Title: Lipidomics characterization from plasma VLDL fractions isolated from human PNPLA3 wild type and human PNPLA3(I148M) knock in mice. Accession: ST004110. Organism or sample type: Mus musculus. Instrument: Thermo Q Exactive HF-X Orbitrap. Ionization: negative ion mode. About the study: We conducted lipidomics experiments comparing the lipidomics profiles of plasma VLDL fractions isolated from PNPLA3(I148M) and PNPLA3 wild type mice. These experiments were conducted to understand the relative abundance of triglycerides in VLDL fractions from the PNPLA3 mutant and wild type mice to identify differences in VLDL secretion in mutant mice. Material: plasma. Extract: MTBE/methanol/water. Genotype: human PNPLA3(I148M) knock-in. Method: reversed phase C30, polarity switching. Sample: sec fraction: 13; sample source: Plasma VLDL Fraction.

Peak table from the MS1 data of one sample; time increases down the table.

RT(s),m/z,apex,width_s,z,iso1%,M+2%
1178,203.0206,7.9e4,31,-,-,-
1178,743.5956,7.6e4,9,-,-,-
1178,301.5283,5.6e4,7,-,-,-
1179,356.9014,1.7e5,5,-,-,-
1179,557.8340,1.5e5,4,-,-,-
1179,560.8764,1.2e5,14,-,-,-
1179,262.9896,7.7e4,19,-,-,-
1180,457.1664,7.3e4,9,-,-,-
1180,324.9767,6.9e4,19,-,-,-
1181,248.8285,9.6e4,57,-,-,-
1181,467.9485,9.1e4,11,-,-,-
1181,455.4109,8.5e4,24,-,-,-
1181,342.0533,7.3e4,8,-,-,-
1181,228.9822,6.2e4,5,-,-,-
1181,385.9393,5.2e4,4,-,-,-
1182,250.1608,8.3e4,38,-,-,-
1182,247.7943,7.4e4,48,-,-,-
1182,568.5398,7.1e4,7,-,-,-
1182,219.0985,6.6e4,14,-,-,-
1183,550.8803,1.3e5,13,-,-,-
1183,250.9644,1.0e5,22,-,-,-
1183,524.5134,7.5e4,16,-,-,-
1183,317.9658,1.1e5,46,-,-,-
1183,443.1513,1.1e5,85,-,-,-
1184,640.5958,7.3e4,19,-,-,-
1184,400.1092,5.8e4,8,-,-,-
1185,396.8917,8.0e4,11,-,-,-
1185,362.9417,6.6e4,9,-,-,-
1186,249.2141,9.7e4,26,-,-,-
1186,248.9325,7.4e4,7,-,-,-
1186,695.6566,7.2e4,19,-,-,-
1187,231.1101,1.2e5,58,-,-,-
1187,300.9760,1.1e5,10,-,-,-
1187,656.8228,8.4e4,13,-,-,-
1188,313.0466,9.9e4,14,-,-,-
1188,273.1207,9.9e4,49,-,-,-
1188,248.8265,9.1e4,5,-,-,-
1188,245.9890,8.4e4,15,-,-,-
1188,213.0991,6.9e4,15,-,-,-
1189,623.5995,9.7e4,3,-,-,-
1190,537.5261,2.2e5,71,-,-,-
1190,224.9765,1.6e5,5,-,-,-
1190,372.1272,8.0e4,7,-,-,-
1190,257.1255,8.9e4,6,-,-,-
1190,249.1185,8.9e4,72,-,-,-
1190,229.1086,6.7e4,6,-,-,-
1191,624.8602,8.5e4,10,-,-,-
1191,315.1426,8.1e4,22,-,-,-
1191,743.5957,7.8e4,16,-,-,-
1191,331.1129,7.3e4,22,-,-,-
1191,367.9070,7.3e4,8,-,-,-
1191,1011.8720,6.3e4,6,-,-,-
1192,607.6049,7.9e4,18,-,-,-
1192,758.9428,6.9e4,13,-,-,-
1192,262.9896,6.7e4,8,-,-,-
1192,301.5247,6.2e4,9,-,-,-
1192,260.9162,5.9e4,13,-,-,-
1193,439.8893,7.1e4,19,-,-,-
1194,248.9494,2.2e5,17,-,-,-
1194,514.8943,8.5e4,18,-,-,-
1195,262.1238,8.6e4,27,-,-,-
1195,484.9554,8.4e4,20,-,-,-
1196,656.8865,7.9e4,6,-,-,-
1197,304.1268,5.9e4,13,-,-,-
1198,362.9412,8.6e4,9,-,-,-
1198,224.9748,1.4e5,7,-,-,-
1198,568.8929,8.4e4,20,-,-,-
1198,427.1563,8.0e4,11,-,-,-
1198,510.4980,7.9e4,17,-,-,-
1199,257.1255,1.0e5,8,-,-,-
1199,719.5874,9.1e4,5,-,-,-
1200,314.1090,7.3e4,22,-,-,-
1200,542.4870,6.4e4,8,-,-,-
1200,668.6280,5.8e4,7,-,-,-
1201,581.5539,7.1e4,8,-,-,-
1201,212.9879,5.4e4,11,-,-,-
1202,524.5135,8.3e4,19,-,-,-
1202,510.8819,7.5e4,8,-,-,-
1202,737.5814,7.1e4,7,-,-,-
1202,442.8948,6.7e4,27,-,-,-
1202,207.9309,6.5e4,8,-,-,-
1203,255.1099,6.5e4,7,-,-,-
1204,315.0820,9.4e4,19,-,-,-
1204,208.0494,7.3e4,28,-,-,-
1205,840.9460,1.2e5,20,-,-,-
1205,294.1797,6.8e4,24,-,-,-
1205,472.9363,6.8e4,10,-,-,-
1206,656.8862,8.8e4,5,-,-,-
1206,596.5713,8.6e4,9,-,-,-
1207,651.6304,9.2e4,41,-,-,-
1207,375.1642,7.8e4,27,-,-,-
1207,656.8228,7.3e4,19,-,-,-
1208,219.0984,7.0e4,9,-,-,-
1209,654.8259,1.0e5,22,-,-,-
1209,241.0947,8.7e4,34,-,-,-
1209,458.8948,8.2e4,12,-,-,-
1210,224.9788,1.5e5,19,-,-,-
1211,231.0485,9.2e4,17,-,-,-
1211,257.1255,6.5e4,7,-,-,-
1212,798.6071,1.1e5,26,-,-,-
1212,344.0909,1.1e5,12,-,-,-
1212,736.5861,1.0e5,35,-,-,-
1212,362.9418,9.9e4,7,-,-,-
1212,500.9072,8.9e4,13,-,-,-
1213,200.9191,1.3e5,42,-,-,-
1213,245.9891,9.3e4,10,-,-,-
1213,625.5774,7.1e4,12,-,-,-
1213,203.0205,6.1e4,7,-,-,-
1213,553.5220,5.7e4,11,-,-,-
1213,570.5167,5.2e4,20,-,-,-
1214,224.9751,1.5e5,6,-,-,-
1214,367.9071,9.3e4,10,-,-,-
1214,314.1090,8.7e4,25,-,-,-
1214,538.5296,1.1e5,73,-,-,-
1214,439.8892,7.9e4,19,-,-,-
1215,249.0233,1.3e5,13,-,-,-
1215,244.1067,8.9e4,34,-,-,-
1215,621.6202,8.6e4,15,-,-,-
1216,248.9494,2.2e5,16,-,-,-
1216,248.8284,9.9e4,28,-,-,-
1217,365.1351,7.0e4,18,-,-,-
1217,508.8940,5.5e4,19,-,-,-
1218,249.2140,1.1e5,12,-,-,-
1218,538.9266,9.0e4,21,-,-,-
1218,534.9312,8.7e4,8,-,-,-
1218,390.8709,8.3e4,23,-,-,-
1218,221.1544,6.8e4,21,-,-,-
1218,229.1088,6.3e4,10,-,-,-
1219,278.1111,1.0e5,17,-,-,-
1219,536.9296,9.5e4,46,-,-,-
1220,232.9319,1.4e5,36,-,-,-
1220,356.9013,1.1e5,5,-,-,-
1220,731.6233,1.0e5,47,-,-,-
1220,250.1608,8.3e4,20,-,-,-
1220,400.9095,7.4e4,10,-,-,-
1221,719.5872,8.3e4,19,-,-,-
1221,219.0985,7.7e4,15,-,-,-
1221,550.9453,5.9e4,6,-,-,-
1222,300.9762,9.0e4,13,-,-,-
1222,514.9214,7.1e4,13,-,-,-
1222,229.9160,7.1e4,12,-,-,-
1222,341.1085,8.0e4,11,-,-,-
1222,301.5259,7.2e4,5,-,-,-
1223,346.9976,6.4e4,6,-,-,-
1224,492.8567,6.4e4,7,-,-,-
1225,372.1271,8.4e4,41,-,-,-
1225,456.8984,7.3e4,11,-,-,-
1225,763.6064,6.1e4,18,-,-,-
1226,248.8269,1.1e5,10,-,-,-
1226,467.9484,8.6e4,16,-,-,-
1226,315.1428,8.4e4,8,-,-,-
1226,253.0894,8.4e4,19,-,-,-
1226,758.9434,7.2e4,4,-,-,-
1227,514.8936,7.9e4,11,-,-,-
1228,358.0866,9.4e4,130,-,-,-
1228,428.1017,8.3e4,39,-,-,-
1228,521.9151,7.6e4,11,-,-,-
1228,262.9896,6.4e4,4,-,-,-
1229,384.9488,1.6e5,72,-,-,-
1229,793.6300,8.5e4,12,-,-,-
1229,471.4049,7.7e4,12,-,-,-
1229,203.0205,5.6e4,18,-,-,-
1229,249.0099,1.3e5,4,-,-,-
1229,996.8811,1.0e5,4,-,-,-
1230,315.1035,8.6e4,13,-,-,-
1230,560.8762,8.5e4,9,-,-,-
1230,514.4546,7.8e4,7,-,-,-
1230,255.1100,5.7e4,10,-,-,-
1231,552.5450,1.0e5,45,-,-,-
1231,586.8385,7.6e4,10,-,-,-
1231,371.1689,7.1e4,11,-,-,-
1231,500.9065,6.6e4,11,-,-,-
1232,557.8347,1.9e5,10,-,-,-
1232,500.7854,1.3e5,10,-,-,-
1232,356.9013,1.3e5,10,-,-,-
1232,352.8544,1.2e5,7,-,-,-
1232,258.9166,7.7e4,10,-,-,-
1233,498.7853,2.2e5,6,-,-,-
1233,367.9075,8.4e4,17,-,-,-
1233,737.5830,8.4e4,12,-,-,-
1233,228.9818,4.9e4,6,-,-,-
1234,248.9495,1.8e5,10,-,-,-
1234,202.9180,1.4e5,40,-,-,-
1234,384.0837,9.8e4,36,-,-,-
1234,257.1258,7.3e4,7,-,-,-
1234,610.8433,7.2e4,6,-,-,-
1235,212.9106,1.1e5,12,-,-,-
1235,317.9657,9.9e4,42,-,-,-
1235,208.0726,7.5e4,16,-,-,-
1235,247.7942,5.6e4,10,-,-,-
1236,248.9451,2.1e5,3,-,-,-
1236,224.9774,1.6e5,47,-,-,-
1236,301.5245,5.9e4,8,-,-,-
1236,439.8889,6.6e4,5,-,-,-
1237,249.0232,1.2e5,11,-,-,-
1237,798.6077,1.1e5,28,-,-,-
1237,248.8299,9.8e4,33,-,-,-
1237,719.5878,8.0e4,21,-,-,-
1237,485.1623,5.8e4,5,-,-,-
1238,247.0941,7.1e4,25,-,-,-
